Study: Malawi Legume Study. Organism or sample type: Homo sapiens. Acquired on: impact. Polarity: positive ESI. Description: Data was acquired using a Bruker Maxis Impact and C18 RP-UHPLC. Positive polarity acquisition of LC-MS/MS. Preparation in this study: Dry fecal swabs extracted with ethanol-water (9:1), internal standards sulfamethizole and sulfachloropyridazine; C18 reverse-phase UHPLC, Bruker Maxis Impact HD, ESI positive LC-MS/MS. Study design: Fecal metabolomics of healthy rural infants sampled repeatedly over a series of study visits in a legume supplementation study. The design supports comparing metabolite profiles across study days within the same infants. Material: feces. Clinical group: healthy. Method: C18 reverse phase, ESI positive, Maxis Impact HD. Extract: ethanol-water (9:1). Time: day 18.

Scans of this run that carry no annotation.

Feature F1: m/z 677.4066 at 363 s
|m/z|Relative [%]|
|:-:|:-:|
|677.411|100|
|631.408|19|
|574.179|8|
|573.358|8|
|539.511|13|
|538.527|12|
|537.543|8|
|365.138|12|
|313.283|9|
|272.931|8|
|271.106|8|
|246.136|7|
|216.934|13|
|215.965|10|
|147.077|7|
|142.941|8|
|123.008|8|
|111.105|9|

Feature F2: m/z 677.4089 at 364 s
|m/z|Relative [%]|
|:-:|:-:|
|677.416|100|
|666.329|10|
|658.358|10|
|631.400|15|
|618.920|8|
|541.745|9|
|539.526|9|
|538.522|17|
|535.470|8|
|452.901|10|
|426.894|11|
|416.136|9|
|369.890|8|
|369.193|8|
|336.924|10|
|199.981|10|
|137.125|8|
|101.101|10|

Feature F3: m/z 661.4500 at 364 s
|m/z|Relative [%]|
|:-:|:-:|
|661.450|100|
|621.055|12|
|588.120|6|
|563.928|6|
|555.030|6|
|535.529|6|
|524.504|8|
|522.527|6|
|488.806|7|
|377.921|6|
|373.184|7|
|341.927|8|
|339.211|6|
|262.166|7|
|255.127|7|
|195.971|6|
|194.164|7|
|140.035|6|

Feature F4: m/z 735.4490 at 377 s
|m/z|Relative [%]|
|:-:|:-:|
|735.448|100|
|691.199|9|
|690.443|10|
|689.434|18|
|679.137|10|
|639.121|9|
|629.912|10|
|524.853|9|
|484.911|9|
|365.101|10|
|335.035|10|
|298.164|13|
|278.126|10|
|262.995|10|
|199.175|10|
|184.073|15|
|149.103|10|
|134.095|10|

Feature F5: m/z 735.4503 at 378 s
|m/z|Relative [%]|
|:-:|:-:|
|735.452|100|
|733.523|8|
|732.543|13|
|696.033|7|
|690.454|8|
|689.442|18|
|646.461|7|
|638.845|7|
|586.229|7|
|558.272|7|
|459.317|8|
|355.209|8|
|353.670|9|
|347.103|7|
|321.210|7|
|318.683|8|
|184.071|15|
|125.000|7|

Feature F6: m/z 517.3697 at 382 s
|m/z|Relative [%]|
|:-:|:-:|
|517.375|100|
|515.297|6|
|515.239|6|
|473.020|6|
|467.820|6|
|459.249|22|
|434.252|6|
|389.189|6|
|385.178|7|
|368.283|5|
|354.174|5|
|313.263|7|
|313.233|6|
|184.076|33|
|151.113|5|
|146.974|7|
|135.004|6|
|104.108|37|

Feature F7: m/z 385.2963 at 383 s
|m/z|Relative [%]|
|:-:|:-:|
|385.294|100|
|367.266|10|
|365.269|8|
|339.228|9|
|312.086|7|
|303.044|8|
|271.029|7|
|267.927|8|
|229.159|8|
|196.143|10|
|169.922|12|
|158.080|9|
|141.063|6|
|141.002|9|
|135.108|7|
|98.985|7|
|95.082|7|
|84.088|8|

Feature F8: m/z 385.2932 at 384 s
|m/z|Relative [%]|
|:-:|:-:|
|385.294|100|
|383.240|5|
|382.937|5|
|352.011|5|
|347.295|5|
|344.193|6|
|325.227|4|
|321.026|5|
|269.212|4|
|266.962|6|
|235.960|4|
|223.879|5|
|206.089|6|
|195.972|7|
|151.041|6|
|149.139|5|
|104.997|4|
|85.027|7|

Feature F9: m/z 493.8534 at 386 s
|m/z|Relative [%]|
|:-:|:-:|
|478.326|11|
|465.063|5|
|445.011|4|
|353.305|5|
|322.315|5|
|313.273|6|
|202.033|11|
|191.143|5|
|186.123|7|
|185.083|7|
|184.075|100|
|158.963|5|
|147.116|4|
|125.003|7|
|117.095|8|
|104.106|34|
|100.075|4|
|95.082|5|

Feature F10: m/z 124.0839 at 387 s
|m/z|Relative [%]|
|:-:|:-:|
|110.081|100|
|99.948|64|
|83.061|96|

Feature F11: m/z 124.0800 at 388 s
|m/z|Relative [%]|
|:-:|:-:|
|83.059|100|
|80.048|79|

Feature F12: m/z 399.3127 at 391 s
|m/z|Relative [%]|
|:-:|:-:|
|399.312|100|
|381.308|6|
|366.343|5|
|359.207|4|
|341.162|6|
|338.106|5|
|317.212|8|
|311.099|6|
|235.201|4|
|216.902|5|
|196.123|5|
|180.098|4|
|133.089|5|
|127.041|6|
|104.011|10|
|103.036|5|
|86.031|5|
|85.026|22|

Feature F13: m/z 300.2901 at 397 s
|m/z|Relative [%]|
|:-:|:-:|
|300.294|100|
|285.198|6|
|284.242|6|
|283.287|10|
|283.258|11|
|282.276|12|
|273.126|6|
|272.149|5|
|268.121|6|
|256.120|5|
|254.255|6|
|151.154|6|
|125.095|7|
|117.053|6|
|102.053|6|
|97.103|7|
|97.093|7|
|83.088|9|

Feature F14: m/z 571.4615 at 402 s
|m/z|Relative [%]|
|:-:|:-:|
|571.467|26|
|532.369|18|
|524.858|17|
|423.257|17|
|401.002|16|
|399.233|18|
|391.975|24|
|371.233|100|
|338.080|22|
|313.278|30|
|312.326|19|
|239.149|27|
|238.045|16|
|177.110|32|
|163.026|17|
|133.087|38|
|89.060|56|
|85.098|23|

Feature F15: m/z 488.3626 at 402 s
|m/z|Relative [%]|
|:-:|:-:|
|488.368|100|
|486.282|18|
|441.329|9|
|437.331|10|
|423.335|10|
|411.287|8|
|403.277|7|
|371.034|11|
|316.301|9|
|314.275|8|
|304.820|7|
|294.967|9|
|275.944|7|
|259.126|8|
|128.953|9|
|117.088|13|
|77.048|10|
|76.968|8|

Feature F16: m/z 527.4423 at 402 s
|m/z|Relative [%]|
|:-:|:-:|
|527.436|36|
|525.842|24|
|525.348|44|
|509.408|24|
|509.317|14|
|498.838|13|
|421.272|21|
|351.279|11|
|342.306|15|
|341.308|31|
|327.204|100|
|327.163|12|
|239.151|12|
|195.991|11|
|184.073|18|
|137.135|11|
|133.086|12|
|89.059|23|

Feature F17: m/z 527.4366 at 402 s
|m/z|Relative [%]|
|:-:|:-:|
|527.439|14|
|525.853|10|
|525.352|32|
|525.300|10|
|354.301|10|
|353.305|11|
|341.304|31|
|337.401|10|
|337.285|11|
|328.202|21|
|327.205|100|
|327.122|10|
|184.075|37|
|179.095|9|
|177.113|13|
|134.094|19|
|133.086|29|
|89.060|25|

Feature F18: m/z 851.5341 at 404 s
|m/z|Relative [%]|
|:-:|:-:|
|851.538|100|
|848.572|7|
|806.564|6|
|805.530|13|
|805.482|8|
|790.604|5|
|738.302|6|
|557.288|5|
|534.874|5|
|532.251|5|
|438.900|4|
|438.200|6|
|377.268|9|
|325.162|4|
|239.962|4|
|191.017|5|
|168.080|7|
|104.097|7|

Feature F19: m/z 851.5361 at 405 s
|m/z|Relative [%]|
|:-:|:-:|
|851.539|100|
|847.579|11|
|807.542|5|
|806.509|5|
|805.523|8|
|747.481|5|
|722.483|5|
|589.364|4|
|497.269|4|
|399.266|5|
|377.267|5|
|363.117|5|
|315.192|5|
|300.140|4|
|261.175|4|
|212.105|5|
|135.000|4|
|104.107|4|

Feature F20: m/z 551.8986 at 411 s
|m/z|Relative [%]|
|:-:|:-:|
|549.205|33|
|548.751|32|
|387.257|71|
|338.102|43|
|291.220|45|
|273.175|30|
|236.098|30|
|216.146|38|
|215.139|38|
|188.022|42|
|186.126|100|
|180.098|35|
|175.148|50|
|157.105|63|
|121.027|30|
|117.092|55|
|111.082|49|
|104.105|55|

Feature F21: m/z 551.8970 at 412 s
|m/z|Relative [%]|
|:-:|:-:|
|549.370|67|
|549.310|57|
|543.883|79|
|516.321|56|
|435.241|51|
|332.231|56|
|291.229|67|
|239.258|59|
|239.121|57|
|233.171|67|
|186.128|51|
|184.071|57|
|179.960|57|
|175.130|80|
|150.057|52|
|117.092|100|
|115.074|72|
|105.001|57|

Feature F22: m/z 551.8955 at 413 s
|m/z|Relative [%]|
|:-:|:-:|
|551.898|53|
|550.393|65|
|462.042|47|
|447.297|70|
|427.277|60|
|354.935|47|
|341.324|47|
|301.996|47|
|244.161|49|
|191.101|56|
|184.073|91|
|175.132|67|
|157.100|72|
|147.115|47|
|117.092|100|
|97.100|56|
|88.035|47|
|86.096|46|

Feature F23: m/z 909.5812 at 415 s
|m/z|Relative [%]|
|:-:|:-:|
|909.579|100|
|906.639|10|
|905.671|6|
|837.152|6|
|802.076|6|
|799.428|7|
|766.577|6|
|618.193|5|
|566.904|10|
|543.879|6|
|543.085|8|
|508.976|6|
|354.279|7|
|327.943|5|
|300.172|6|
|281.036|7|
|216.102|6|
|87.045|8|

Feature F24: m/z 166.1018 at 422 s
|m/z|Relative [%]|
|:-:|:-:|
|166.099|54|
|148.089|6|
|141.067|4|
|125.090|6|
|124.086|100|
|107.965|5|
|84.959|12|
|84.044|7|

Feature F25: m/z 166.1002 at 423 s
|m/z|Relative [%]|
|:-:|:-:|
|166.098|100|
|148.088|19|
|148.054|6|
|125.089|13|
|125.068|6|
|124.087|74|
|123.092|6|
|121.108|6|
|107.058|12|
|84.960|5|

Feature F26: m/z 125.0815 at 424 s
|m/z|Relative [%]|
|:-:|:-:|
|125.082|100|
|107.061|12|

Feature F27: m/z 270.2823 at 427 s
|m/z|Relative [%]|
|:-:|:-:|
|270.280|100|
|254.217|27|
|253.146|39|
|230.144|80|
|215.194|44|
|150.034|38|
|147.086|32|
|141.019|22|
|85.098|57|

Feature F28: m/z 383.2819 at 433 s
|m/z|Relative [%]|
|:-:|:-:|
|383.279|100|
|381.224|5|
|381.141|7|
|381.072|6|
|363.310|7|
|342.181|8|
|315.001|7|
|306.315|6|
|293.201|5|
|270.134|6|
|267.121|7|
|233.030|7|
|184.071|8|
|175.029|10|
|147.115|6|
|128.106|11|
|87.045|9|
|85.030|8|

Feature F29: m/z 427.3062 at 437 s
|m/z|Relative [%]|
|:-:|:-:|
|427.306|100|
|425.275|5|
|408.466|5|
|407.058|5|
|392.246|6|
|388.235|7|
|370.893|7|
|318.927|5|
|309.130|5|
|289.038|6|
|266.085|6|
|263.268|6|
|244.029|8|
|222.150|7|
|198.946|5|
|167.104|7|
|160.105|8|
|85.020|7|

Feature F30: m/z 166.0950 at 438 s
|m/z|Relative [%]|
|:-:|:-:|
|166.098|39|
|148.092|5|
|125.091|12|
|124.087|100|
|123.937|6|
|123.066|4|
|84.962|6|

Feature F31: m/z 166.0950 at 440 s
|m/z|Relative [%]|
|:-:|:-:|
|166.098|100|
|149.074|4|
|125.086|6|
|124.087|44|
|123.091|7|
|108.044|3|
|107.060|12|

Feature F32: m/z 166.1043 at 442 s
|m/z|Relative [%]|
|:-:|:-:|
|149.106|5|
|125.079|17|
|124.086|100|
|107.060|12|
|84.044|7|
|83.062|6|

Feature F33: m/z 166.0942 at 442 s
|m/z|Relative [%]|
|:-:|:-:|
|162.004|11|
|151.070|7|
|148.082|6|
|125.068|6|
|124.087|100|
|123.090|7|
|107.060|9|
|90.945|6|
|84.041|9|

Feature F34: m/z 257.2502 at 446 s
|m/z|Relative [%]|
|:-:|:-:|
|257.250|100|
|154.046|7|
|149.120|7|
|140.065|11|
|139.963|11|
|136.087|9|
|109.101|10|
|104.079|10|
|90.975|6|
|89.057|9|
|85.099|7|

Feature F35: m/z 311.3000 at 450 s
|m/z|Relative [%]|
|:-:|:-:|
|311.301|10|
|271.285|23|
|270.282|100|
|266.259|8|
|265.248|8|
|247.244|22|
|107.084|6|
|95.087|6|

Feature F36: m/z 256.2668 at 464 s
|m/z|Relative [%]|
|:-:|:-:|
|256.266|100|
|238.258|15|
|196.021|8|
|177.018|10|
|175.117|8|
|175.101|9|
|155.968|8|
|140.072|6|
|121.065|6|
|107.085|6|
|105.066|6|
|97.100|7|
|90.978|7|

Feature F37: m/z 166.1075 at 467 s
|m/z|Relative [%]|
|:-:|:-:|
|150.109|7|
|150.067|6|
|149.077|5|
|148.090|11|
|125.070|16|
|124.088|100|
|121.075|4|
|120.080|5|
|108.059|6|
|107.054|4|
|99.086|6|
|84.042|5|
|83.060|5|
|80.946|7|

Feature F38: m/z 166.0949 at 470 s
|m/z|Relative [%]|
|:-:|:-:|
|149.073|4|
|148.089|4|
|125.073|10|
|124.088|100|
|121.084|5|
|107.060|8|
|85.039|6|

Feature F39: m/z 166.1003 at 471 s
|m/z|Relative [%]|
|:-:|:-:|
|166.099|81|
|151.063|5|
|148.097|9|
|125.094|11|
|125.071|10|
|124.087|100|
|120.081|4|
|115.961|6|
|84.046|9|

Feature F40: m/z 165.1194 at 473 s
|m/z|Relative [%]|
|:-:|:-:|
|148.090|17|
|135.091|5|
|125.073|9|
|124.088|100|
|123.094|10|
|121.080|7|
|107.057|4|
|95.057|5|
|85.048|4|
|83.059|7|
|81.039|6|

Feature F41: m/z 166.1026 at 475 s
|m/z|Relative [%]|
|:-:|:-:|
|166.099|100|
|148.083|4|
|139.100|4|
|125.088|10|
|125.069|4|
|124.087|79|
|121.083|5|
|85.041|5|
|84.045|3|
|81.040|4|

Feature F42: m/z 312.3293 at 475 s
|m/z|Relative [%]|
|:-:|:-:|
|312.331|100|
|297.166|2|
|271.286|2|
|271.242|2|
|270.270|1|
|270.228|2|
|254.146|2|
|235.234|2|
|213.073|2|
|209.036|2|
|184.886|2|
|169.944|2|
|158.908|2|
|149.049|4|
|139.073|2|
|123.123|3|
|108.041|2|
|88.075|11|

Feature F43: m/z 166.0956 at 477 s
|m/z|Relative [%]|
|:-:|:-:|
|148.088|4|
|125.073|6|
|124.088|100|
|124.057|4|
|110.025|5|
|107.064|4|

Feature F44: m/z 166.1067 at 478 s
|m/z|Relative [%]|
|:-:|:-:|
|125.089|11|
|124.089|100|
|107.060|6|
|82.018|4|

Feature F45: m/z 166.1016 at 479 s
|m/z|Relative [%]|
|:-:|:-:|
|166.099|72|
|164.107|4|
|148.084|7|
|124.088|100|
|107.065|4|

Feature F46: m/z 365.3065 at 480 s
|m/z|Relative [%]|
|:-:|:-:|
|365.309|80|
|309.905|39|
|275.924|37|
|254.084|39|
|252.881|87|
|244.222|48|
|235.133|70|
|226.955|100|
|187.998|48|
|184.884|70|
|169.018|48|
|121.054|46|
|113.034|41|
|101.044|70|

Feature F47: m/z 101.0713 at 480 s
|m/z|Relative [%]|
|:-:|:-:|
|101.071|100|
|83.085|19|

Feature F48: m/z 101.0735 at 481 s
|m/z|Relative [%]|
|:-:|:-:|
|101.072|100|
|100.112|26|
|100.076|22|

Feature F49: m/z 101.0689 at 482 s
|m/z|Relative [%]|
|:-:|:-:|
|101.072|100|
|83.087|17|
|81.052|7|

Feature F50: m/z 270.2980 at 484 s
|m/z|Relative [%]|
|:-:|:-:|
|246.057|81|
|231.126|71|
|230.141|60|
|230.107|50|
|189.097|40|
|188.094|45|
|182.091|55|
|174.106|60|
|148.088|100|
|132.989|45|
|128.073|50|
|87.080|76|

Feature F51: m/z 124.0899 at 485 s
|m/z|Relative [%]|
|:-:|:-:|
|124.088|100|
|116.970|1|
|83.060|4|

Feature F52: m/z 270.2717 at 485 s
|m/z|Relative [%]|
|:-:|:-:|
|231.121|35|
|230.249|57|
|230.137|100|
|228.137|41|
|222.088|31|
|211.053|48|
|186.081|52|
|158.160|46|
|149.074|33|
|111.117|33|
|87.080|31|
|83.088|50|

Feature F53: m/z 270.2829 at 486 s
|m/z|Relative [%]|
|:-:|:-:|
|270.281|100|
|248.960|7|
|233.079|4|
|231.128|4|
|230.144|27|
|229.135|5|
|212.095|5|
|202.098|5|
|124.042|5|
|117.055|5|

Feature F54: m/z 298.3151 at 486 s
|m/z|Relative [%]|
|:-:|:-:|
|298.314|100|
|296.127|2|
|275.258|2|
|275.233|2|
|240.169|3|
|238.002|2|
|228.130|4|
|195.943|2|
|186.087|2|
|184.890|13|
|184.868|3|
|180.077|2|
|147.017|3|
|137.133|2|
|97.027|3|
|82.072|2|
|80.944|2|

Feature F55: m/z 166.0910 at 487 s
|m/z|Relative [%]|
|:-:|:-:|
|125.084|9|
|124.089|100|
|123.090|5|
|83.061|6|

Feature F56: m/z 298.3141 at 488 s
|m/z|Relative [%]|
|:-:|:-:|
|298.315|100|
|296.164|6|
|282.280|2|
|271.920|4|
|263.781|4|
|256.185|2|
|256.070|3|
|252.891|4|
|233.242|5|
|198.072|4|
|197.156|3|
|184.890|13|
|177.126|3|
|147.094|2|
|137.064|4|
|101.072|4|
|90.975|3|
|85.100|6|

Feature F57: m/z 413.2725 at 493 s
|m/z|Relative [%]|
|:-:|:-:|
|413.275|100|
|411.355|12|
|411.303|9|
|410.980|9|
|395.266|15|
|386.220|7|
|381.732|8|
|347.790|7|
|338.211|7|
|326.873|7|
|307.272|10|
|288.123|9|
|190.970|7|
|184.890|9|
|183.099|9|
|151.081|9|
|109.101|10|
|109.062|7|

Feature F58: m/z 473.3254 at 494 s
|m/z|Relative [%]|
|:-:|:-:|
|473.321|63|
|471.333|30|
|471.288|7|
|419.270|8|
|418.276|20|
|417.259|46|
|363.198|11|
|362.198|30|
|361.200|100|
|306.140|13|
|305.136|52|
|297.179|10|
|280.079|8|
|250.081|11|
|249.070|50|
|229.097|7|
|221.111|9|
|173.041|13|

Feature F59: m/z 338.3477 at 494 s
|m/z|Relative [%]|
|:-:|:-:|
|338.345|100|
|336.190|25|
|321.273|23|
|297.319|18|
|213.081|28|
|211.243|32|
|198.102|24|
|175.006|24|
|173.083|22|
|167.144|17|
|153.126|17|
|136.132|42|
|128.993|18|
|114.088|30|
|111.115|18|
|96.081|18|
|84.086|21|
|83.086|39|

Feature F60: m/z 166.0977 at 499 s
|m/z|Relative [%]|
|:-:|:-:|
|166.100|80|
|148.089|4|
|125.078|19|
|124.088|100|
|107.061|5|

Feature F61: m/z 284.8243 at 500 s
|m/z|Relative [%]|
|:-:|:-:|
|284.822|100|
|283.305|73|
|283.195|50|
|268.311|55|
|267.238|68|
|245.134|39|
|224.116|64|
|218.925|93|
|191.181|61|
|151.018|66|
|150.932|41|
|125.097|55|
|90.980|64|
|87.980|57|
|83.084|48|

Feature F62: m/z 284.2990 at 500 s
|m/z|Relative [%]|
|:-:|:-:|
|284.300|100|
|276.809|2|
|261.903|4|
|251.912|3|
|216.903|3|
|215.023|3|
|170.040|3|
|148.937|2|
|138.908|4|
|136.054|3|
|111.117|3|
|97.099|2|
|84.079|3|
|83.087|4|
|80.944|6|

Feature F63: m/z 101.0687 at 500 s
|m/z|Relative [%]|
|:-:|:-:|
|101.072|100|
|89.005|8|
|83.084|8|

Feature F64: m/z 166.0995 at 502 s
|m/z|Relative [%]|
|:-:|:-:|
|166.101|100|
|148.089|9|
|126.080|4|
|125.073|5|
|124.089|93|
|123.094|5|
|107.061|5|

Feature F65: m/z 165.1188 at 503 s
|m/z|Relative [%]|
|:-:|:-:|
|165.116|44|
|148.979|5|
|148.089|14|
|125.089|16|
|125.072|10|
|124.089|100|
|107.062|17|
|84.044|5|
|83.061|6|
|81.046|6|

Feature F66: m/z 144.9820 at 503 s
|m/z|Relative [%]|
|:-:|:-:|
|144.983|31|
|131.965|7|
|121.967|100|
|85.040|11|

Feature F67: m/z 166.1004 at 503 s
|m/z|Relative [%]|
|:-:|:-:|
|166.101|100|
|148.091|4|
|125.088|7|
|125.073|10|
|125.054|3|
|124.089|67|
|83.065|3|

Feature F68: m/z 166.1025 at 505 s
|m/z|Relative [%]|
|:-:|:-:|
|166.099|100|
|151.015|3|
|148.088|4|
|137.111|3|
|125.090|14|
|124.090|69|
|107.063|3|

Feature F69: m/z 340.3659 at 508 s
|m/z|Relative [%]|
|:-:|:-:|
|340.365|100|
|338.113|77|
|310.130|7|
|295.111|10|
|268.268|8|
|244.916|9|
|242.852|7|
|239.083|9|
|222.165|7|
|203.050|8|
|195.141|9|
|137.139|13|
|127.153|7|
|89.062|9|
|88.075|14|

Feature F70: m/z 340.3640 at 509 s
|m/z|Relative [%]|
|:-:|:-:|
|340.363|100|
|338.340|3|
|338.164|2|
|338.128|2|
|294.738|2|
|275.148|2|
|268.124|1|
|259.101|2|
|252.101|2|
|231.914|2|
|223.110|2|
|212.121|2|
|190.968|2|
|185.129|2|
|163.072|2|
|123.122|2|
|88.075|11|
|80.948|2|

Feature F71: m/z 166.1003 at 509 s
|m/z|Relative [%]|
|:-:|:-:|
|166.100|100|
|159.089|4|
|149.076|4|
|148.089|13|
|125.086|8|
|124.088|77|
|107.061|7|
|84.047|6|

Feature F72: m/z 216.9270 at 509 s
|m/z|Relative [%]|
|:-:|:-:|
|196.006|16|
|176.083|18|
|171.089|18|
|170.031|14|
|158.101|18|
|155.835|16|
|149.095|20|
|148.981|15|
|80.948|100|

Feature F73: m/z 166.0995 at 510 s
|m/z|Relative [%]|
|:-:|:-:|
|166.099|63|
|148.088|11|
|125.091|4|
|124.088|100|

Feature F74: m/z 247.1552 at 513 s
|m/z|Relative [%]|
|:-:|:-:|
|229.984|5|
|228.145|4|
|206.143|12|
|189.114|9|
|186.089|5|
|148.091|8|
|125.085|8|
|124.085|100|
|107.971|9|
|101.056|4|
